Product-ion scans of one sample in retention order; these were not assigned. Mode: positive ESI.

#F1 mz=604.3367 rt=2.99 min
604.3372(100) 601.3295(13) 177.1110(8) 601.8567(5) 365.1440(4) 267.0848(4) 594.8602(4) 133.0831(4) 415.9904(4) 337.1011(4)

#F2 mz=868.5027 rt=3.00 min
868.5061(100) 662.3712(2) 821.3913(2) 167.1026(2) 828.2136(1) 574.3221(1) 699.5571(1) 731.1149(1) 849.0292(1) 237.1126(1)

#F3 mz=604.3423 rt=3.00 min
604.3342(100) 133.0820(43) 177.1094(42) 221.1355(19) 89.0601(15) 199.1275(15) 155.0966(15) 283.1817(13) 253.1283(13) 309.1888(11)

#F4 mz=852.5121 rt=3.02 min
852.5111(100) 233.0759(4) 824.2382(1) 741.1636(1) 691.7025(1) 693.7038(1) 846.8615(1) 705.3000(1) 461.0942(1) 543.7637(1)

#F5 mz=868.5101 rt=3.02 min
868.5052(100) 354.2161(8) 379.2347(7) 716.5620(7) 782.5057(7) 392.2409(7) 235.0923(6) 465.2431(6) 670.8882(6) 735.8243(6)

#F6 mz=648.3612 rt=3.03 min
337.1045(100) 133.0844(13) 338.1058(13) 648.3640(11) 265.1659(6) 243.1490(5) 496.2184(5) 87.0399(4) 609.0869(4) 533.5013(4)

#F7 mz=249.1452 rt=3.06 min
249.1466(100) 129.0491(14) 99.0795(13) 239.0123(13) 189.0833(10) 205.1104(9) 192.0582(9) 232.0774(9) 95.0818(8) 121.0914(8)

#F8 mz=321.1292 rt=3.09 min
321.1309(100) 319.1130(16) 249.1129(14) 319.1572(13) 195.0438(10) 123.0331(10) 257.0633(10) 209.1310(9) 205.1531(9) 272.0002(9)

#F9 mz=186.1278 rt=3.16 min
163.1106(100) 145.1021(25) 186.1275(24) 127.0884(18) 95.0139(12) 181.1244(10) 75.0189(10) 77.0071(10) 161.9404(9) 140.9466(9)

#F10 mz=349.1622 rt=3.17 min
349.1619(100) 231.1149(8) 256.0653(7) 245.1239(7) 298.0548(7) 329.2150(6) 123.0813(6) 189.1369(6) 329.9962(6) 247.1504(5)

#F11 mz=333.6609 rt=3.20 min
149.0555(100) 324.6593(59) 190.1227(19) 188.0638(18) 230.0114(18) 160.0598(16) 213.1761(16) 259.1137(16) 248.1075(15) 256.1333(15)

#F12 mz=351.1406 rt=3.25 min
351.1378(100) 334.2135(22) 297.0129(21) 322.6529(21) 349.1930(21) 97.0970(20) 183.0947(18) 305.0878(18) 270.1471(17) 274.0708(17)

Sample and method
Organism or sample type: Homo sapiens
Acquired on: maXis
Study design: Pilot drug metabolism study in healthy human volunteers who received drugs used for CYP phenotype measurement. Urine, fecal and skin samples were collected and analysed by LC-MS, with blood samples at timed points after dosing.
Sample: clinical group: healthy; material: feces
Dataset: DrugMetabolism
Tags: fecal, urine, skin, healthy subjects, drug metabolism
